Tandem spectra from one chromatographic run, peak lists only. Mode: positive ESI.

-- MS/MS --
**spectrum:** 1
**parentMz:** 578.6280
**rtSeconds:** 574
No.	m/z	rel. int.
1	578.634	100
2	576.638	13
3	563.629	2
4	562.619	3
5	561.592	3
6	353.394	2
7	352.388	10
8	338.369	3
9	326.399	5
10	326.374	5
11	324.365	3
12	301.331	2
13	300.327	14
14	298.341	4
15	296.325	7
16	295.297	4
17	293.147	3
18	284.334	3
19	284.297	2
20	282.280	3
21	270.318	9
22	268.295	7
23	267.254	3
24	256.305	2
25	239.239	3
26	207.190	3
27	206.194	3
28	186.082	2

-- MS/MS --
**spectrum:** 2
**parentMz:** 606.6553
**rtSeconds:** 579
No.	m/z	rel. int.
1	606.654	100
2	604.666	3
3	604.630	4
4	591.651	2
5	590.647	5
6	589.639	1
7	588.638	1
8	371.400	1
9	356.382	2
10	353.396	2
11	352.389	6
12	341.402	1
13	340.392	2
14	326.397	1
15	324.327	3
16	323.330	4
17	323.152	1
18	300.332	2
19	298.309	1
20	297.333	2
21	296.329	8
22	294.307	1
23	284.340	3
24	283.274	1
25	282.317	1
26	268.297	1
27	267.267	6
28	175.094	1

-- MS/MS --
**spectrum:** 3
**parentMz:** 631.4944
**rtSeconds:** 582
No.	m/z	rel. int.
1	629.537	5
2	629.471	5
3	590.632	5
4	587.440	17
5	586.439	43
6	585.532	5
7	541.526	5
8	532.390	5
9	531.384	39
10	530.372	51
11	530.304	4
12	475.325	44
13	475.284	12
14	474.310	100
15	459.293	5
16	419.250	13
17	418.245	28
18	362.186	7
19	362.099	5
20	326.378	10
21	308.333	5
22	286.012	5
23	273.111	4
24	268.293	5
25	225.040	5
26	167.057	5
27	113.042	5
28	107.058	7

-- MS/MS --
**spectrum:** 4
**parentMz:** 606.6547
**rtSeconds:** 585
No.	m/z	rel. int.
1	606.655	100
2	604.653	3
3	591.623	1
4	590.661	3
5	590.623	2
6	561.293	1
7	356.384	4
8	354.375	1
9	353.391	2
10	352.397	8
11	338.377	3
12	328.353	2
13	324.331	1
14	324.291	1
15	323.327	5
16	310.350	2
17	310.306	3
18	300.329	1
19	298.343	1
20	297.336	1
21	296.329	7
22	285.338	1
23	284.333	2
24	268.274	2
25	267.271	8
26	243.278	1
27	219.145	1
28	155.139	1

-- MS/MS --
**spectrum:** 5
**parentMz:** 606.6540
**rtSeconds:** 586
No.	m/z	rel. int.
1	606.655	100
2	604.660	5
3	603.529	1
4	591.677	1
5	591.615	1
6	590.662	2
7	562.612	1
8	422.448	1
9	353.401	1
10	352.396	6
11	340.389	1
12	328.370	1
13	326.374	1
14	324.335	1
15	323.332	4
16	300.324	1
17	299.299	1
18	298.341	1
19	297.338	1
20	296.330	8
21	284.330	2
22	275.164	1
23	270.313	1
24	268.283	2
25	267.265	5
26	265.180	1
27	209.119	1
28	97.105	1

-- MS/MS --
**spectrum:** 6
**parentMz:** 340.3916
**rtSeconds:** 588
No.	m/z	rel. int.
1	340.392	100
2	338.372	3
3	338.334	3
4	209.073	2
5	161.091	3

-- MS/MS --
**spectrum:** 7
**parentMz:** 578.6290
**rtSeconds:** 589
No.	m/z	rel. int.
1	576.642	32
2	576.578	9
3	563.634	8
4	562.624	16
5	519.290	8
6	368.380	8
7	352.394	9
8	338.376	19
9	327.380	8
10	326.375	38
11	324.366	28
12	323.327	8
13	312.361	14
14	301.324	8
15	300.323	100
16	297.328	11
17	296.337	26
18	296.295	14
19	295.301	12
20	284.330	8
21	282.308	17
22	272.286	10
23	270.313	8
24	268.300	19
25	267.272	19
26	254.291	9
27	239.235	21
28	125.146	8

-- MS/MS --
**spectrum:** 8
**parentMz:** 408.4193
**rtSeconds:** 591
No.	m/z	rel. int.
1	408.413	100
2	406.405	15
3	350.392	9
4	349.205	11
5	189.108	10
6	152.058	9
7	100.082	35
8	98.096	11

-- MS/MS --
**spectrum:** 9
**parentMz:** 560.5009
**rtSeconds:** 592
No.	m/z	rel. int.
1	560.502	100
2	558.506	5
3	517.298	4
4	457.396	4
5	402.251	3
6	379.323	3
7	356.354	4
8	340.329	4
9	312.353	5
10	256.308	4
11	252.229	4
12	234.019	4
13	224.212	4
14	220.176	7
15	219.176	12
16	207.183	5
17	206.187	8
18	191.117	3
19	149.066	3
20	108.084	4

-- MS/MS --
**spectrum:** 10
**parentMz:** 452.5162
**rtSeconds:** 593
No.	m/z	rel. int.
1	452.517	100
2	436.402	1
3	436.355	1
4	400.417	1
5	397.181	1
6	382.399	1
7	380.379	1
8	367.412	1
9	356.400	2
10	338.380	2
11	324.332	1
12	302.331	1
13	301.334	7
14	300.325	54
15	299.331	1
16	298.302	2
17	284.322	3
18	282.313	4
19	245.150	1
20	236.092	1
21	228.271	2
22	223.104	1
23	221.145	1
24	200.240	1
25	123.085	1
26	115.041	1
27	102.132	1
28	100.080	1

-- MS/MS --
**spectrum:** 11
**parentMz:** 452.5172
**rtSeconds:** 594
No.	m/z	rel. int.
1	452.517	100
2	450.519	1
3	450.467	1
4	376.396	1
5	370.383	1
6	357.394	1
7	356.394	2
8	352.387	1
9	340.210	1
10	338.377	1
11	301.329	4
12	300.326	37
13	294.283	1
14	284.332	3
15	282.317	3
16	255.300	1
17	200.240	1
18	144.179	1

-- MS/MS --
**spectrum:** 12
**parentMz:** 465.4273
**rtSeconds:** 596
No.	m/z	rel. int.
1	465.427	100
2	443.664	2
3	394.078	1
4	368.375	2
5	338.378	9
6	324.357	1
7	286.337	2
8	282.307	2
9	254.285	1
10	128.080	2
11	126.135	2
12	126.107	2
13	115.076	2

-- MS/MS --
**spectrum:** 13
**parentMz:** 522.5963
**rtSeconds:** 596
No.	m/z	rel. int.
1	522.595	100
2	520.583	7
3	506.568	2
4	461.315	1
5	366.401	1
6	356.389	3
7	354.376	1
8	351.356	1
9	328.354	8
10	310.351	1
11	300.324	2
12	296.330	4
13	284.332	1
14	282.316	1
15	282.291	1
16	272.290	1
17	270.310	5
18	268.297	3
19	268.253	2
20	267.274	2
21	256.303	3
22	240.272	1
23	239.240	3
24	226.212	1
25	187.148	1
26	186.190	1
27	123.124	1
28	95.100	1

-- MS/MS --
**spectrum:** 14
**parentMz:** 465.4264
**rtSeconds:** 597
No.	m/z	rel. int.
1	465.427	100
2	463.327	1
3	433.419	1
4	407.203	1
5	405.318	1
6	357.408	1
7	340.396	1
8	338.376	2
9	312.336	1
10	310.359	1
11	297.250	2
12	296.328	1
13	282.308	1
14	268.263	1
15	267.269	1
16	214.254	1
17	186.148	1
18	158.192	1
19	109.070	1

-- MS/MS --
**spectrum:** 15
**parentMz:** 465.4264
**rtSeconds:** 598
No.	m/z	rel. int.
1	465.426	100
2	463.425	1
3	394.403	1
4	354.428	1
5	340.393	1
6	338.372	1
7	297.244	1
8	284.297	1
9	283.323	1
10	279.146	1
11	270.304	1
12	267.265	1
13	256.304	1
14	242.286	1
15	233.110	1
16	223.083	1
17	214.262	1
18	182.189	1
19	137.078	1
20	109.073	1

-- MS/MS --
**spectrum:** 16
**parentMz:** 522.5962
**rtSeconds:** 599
No.	m/z	rel. int.
1	522.595	100
2	520.580	5
3	506.558	2
4	405.115	1
5	356.396	1
6	328.357	6
7	323.330	1
8	310.338	1
9	298.310	2
10	297.348	1
11	296.334	5
12	296.294	2
13	284.326	2
14	283.285	1
15	282.320	2
16	271.323	2
17	270.314	7
18	268.296	3
19	268.275	2
20	267.276	1
21	256.300	1
22	243.278	1
23	239.240	5
24	217.168	1
25	208.207	1
26	200.235	1
27	165.078	1
28	109.110	1

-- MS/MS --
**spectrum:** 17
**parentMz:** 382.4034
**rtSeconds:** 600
No.	m/z	rel. int.
1	382.403	100
2	380.427	11
3	380.387	4
4	379.425	1
5	365.386	2
6	364.383	2
7	340.396	4
8	340.362	1
9	339.389	2
10	338.356	2
11	329.150	1
12	326.332	1
13	312.328	6
14	310.342	2
15	283.228	1
16	280.295	1
17	228.223	1
18	205.044	2
19	116.114	1
20	100.082	1

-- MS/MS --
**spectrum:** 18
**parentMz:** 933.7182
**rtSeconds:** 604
No.	m/z	rel. int.
1	933.717	50
2	916.710	20
3	915.706	21
4	847.629	13
5	846.632	60
6	845.626	100
7	844.611	9
8	805.628	9
9	804.632	27
10	803.606	13
11	793.590	12
12	765.593	9
13	764.597	15
14	763.587	11
15	693.475	9
16	681.508	17
17	680.496	30
18	654.479	12
19	653.486	24
20	635.466	12
21	623.474	9
22	621.490	11
23	513.361	12
24	401.256	12
25	336.222	10
26	335.222	24
27	317.209	12
28	230.125	9

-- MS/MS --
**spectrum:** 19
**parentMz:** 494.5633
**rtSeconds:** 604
No.	m/z	rel. int.
1	494.563	100
2	492.547	7
3	478.527	2
4	356.366	2
5	354.811	2
6	353.816	2
7	340.362	2
8	318.785	3
9	300.326	2
10	289.800	2
11	284.333	1
12	282.308	2
13	277.208	2
14	268.304	1
15	265.829	2
16	242.293	3
17	226.897	1
18	211.092	2
19	186.219	2
20	109.106	2

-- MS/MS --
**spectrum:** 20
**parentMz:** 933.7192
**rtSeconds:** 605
No.	m/z	rel. int.
1	933.721	56
2	917.715	10
3	916.703	25
4	915.699	36
5	847.638	22
6	846.631	45
7	845.630	100
8	817.634	10
9	804.625	27
10	794.588	12
11	793.589	17
12	781.578	10
13	765.602	12
14	764.593	26
15	693.509	14
16	681.508	13
17	680.494	24
18	654.478	16
19	653.475	35
20	635.456	14
21	621.476	16
22	599.499	18
23	570.387	10
24	569.379	12
25	565.381	23
26	335.219	44
27	317.205	15
28	247.128	16

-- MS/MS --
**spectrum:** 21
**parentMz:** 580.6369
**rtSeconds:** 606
No.	m/z	rel. int.
1	580.637	72
2	578.637	100
3	563.632	4
4	562.621	5
5	357.397	3
6	353.393	3
7	352.385	5
8	342.364	3
9	338.376	5
10	326.340	4
11	325.368	3
12	324.362	13
13	323.320	5
14	310.345	3
15	301.327	6
16	300.324	30
17	296.332	7
18	296.295	4
19	295.299	4
20	284.346	3
21	282.312	7
22	282.272	6
23	270.319	3
24	269.299	3
25	268.301	7
26	239.239	5
27	229.237	3
28	177.161	3

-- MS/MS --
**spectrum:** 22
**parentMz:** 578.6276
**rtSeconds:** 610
No.	m/z	rel. int.
1	576.643	70
2	576.601	24
3	575.424	15
4	563.622	14
5	562.609	40
6	352.392	24
7	340.386	12
8	338.381	11
9	327.370	17
10	326.376	39
11	324.362	35
12	324.317	10
13	323.330	13
14	322.337	10
15	301.330	13
16	300.324	100
17	282.314	17
18	282.275	12
19	272.292	10
20	270.313	22
21	268.300	19
22	268.270	23
23	267.269	31
24	256.298	17
25	239.241	22
26	221.227	12
27	159.051	10
28	121.106	11

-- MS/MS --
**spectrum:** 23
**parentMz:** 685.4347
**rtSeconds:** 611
No.	m/z	rel. int.
1	685.434	100

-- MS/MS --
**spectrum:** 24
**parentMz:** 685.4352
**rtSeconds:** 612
No.	m/z	rel. int.
1	685.435	100

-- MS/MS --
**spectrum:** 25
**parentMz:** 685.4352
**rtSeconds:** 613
No.	m/z	rel. int.
1	685.435	100

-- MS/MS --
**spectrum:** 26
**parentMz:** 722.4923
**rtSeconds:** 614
No.	m/z	rel. int.
1	703.448	1
2	686.436	6
3	685.436	100
4	665.462	1
5	664.453	7
6	663.452	14
7	609.403	2
8	608.394	12
9	607.391	29
10	553.331	3
11	552.330	11
12	551.328	40
13	497.267	3
14	496.268	11
15	495.265	41
16	440.205	2
17	439.202	8
18	383.138	1

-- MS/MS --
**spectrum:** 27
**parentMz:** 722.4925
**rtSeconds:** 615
No.	m/z	rel. int.
1	686.437	7
2	685.435	100
3	664.456	4
4	663.454	8
5	609.398	1
6	608.394	7
7	607.391	18
8	553.336	2
9	552.331	9
10	551.327	25
11	497.273	1
12	496.269	7
13	495.265	26
14	440.204	1
15	439.202	6

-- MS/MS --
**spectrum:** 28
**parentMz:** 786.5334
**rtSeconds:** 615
No.	m/z	rel. int.
1	665.467	1
2	664.452	5
3	663.454	11
4	609.394	3
5	608.393	5
6	608.345	1
7	607.388	15
8	553.321	2
9	552.328	6
10	551.331	16
11	497.266	2
12	496.268	7
13	495.265	22
14	439.205	5
15	264.052	1
16	184.077	2
17	126.095	2
18	125.089	18
19	124.091	100
20	123.095	13
21	122.101	6

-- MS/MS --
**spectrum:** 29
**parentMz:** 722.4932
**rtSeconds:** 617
No.	m/z	rel. int.
1	686.442	5
2	685.436	100
3	664.456	3
4	663.453	6
5	608.386	3
6	607.389	12
7	553.332	1
8	552.330	6
9	551.327	17
10	497.268	1
11	496.270	6
12	495.266	18
13	439.202	4

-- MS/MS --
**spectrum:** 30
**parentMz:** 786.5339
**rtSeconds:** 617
No.	m/z	rel. int.
1	784.493	2
2	664.454	5
3	663.460	4
4	608.394	5
5	607.386	7
6	552.333	3
7	551.324	10
8	496.272	3
9	495.268	8
10	439.209	2
11	184.075	2
12	126.102	1
13	125.088	13
14	124.091	100
15	123.097	8
16	122.100	1
17	122.066	1

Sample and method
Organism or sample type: Trachymyrmex septentrionalis
Instrument: impact
Preparation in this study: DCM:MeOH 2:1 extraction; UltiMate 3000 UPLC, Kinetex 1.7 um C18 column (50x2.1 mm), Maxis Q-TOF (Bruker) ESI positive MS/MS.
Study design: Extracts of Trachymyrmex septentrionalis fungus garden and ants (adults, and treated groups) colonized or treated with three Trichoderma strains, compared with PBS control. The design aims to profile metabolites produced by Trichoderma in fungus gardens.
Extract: dichloromethane-methanol 2:1
Material: ant
Treatment: control (PBS)
Study: Trachymyrmex septentrionalis fungus garden colonized with Trichoderma sp JKS1879 JKS1921 and JKS1884
Accession: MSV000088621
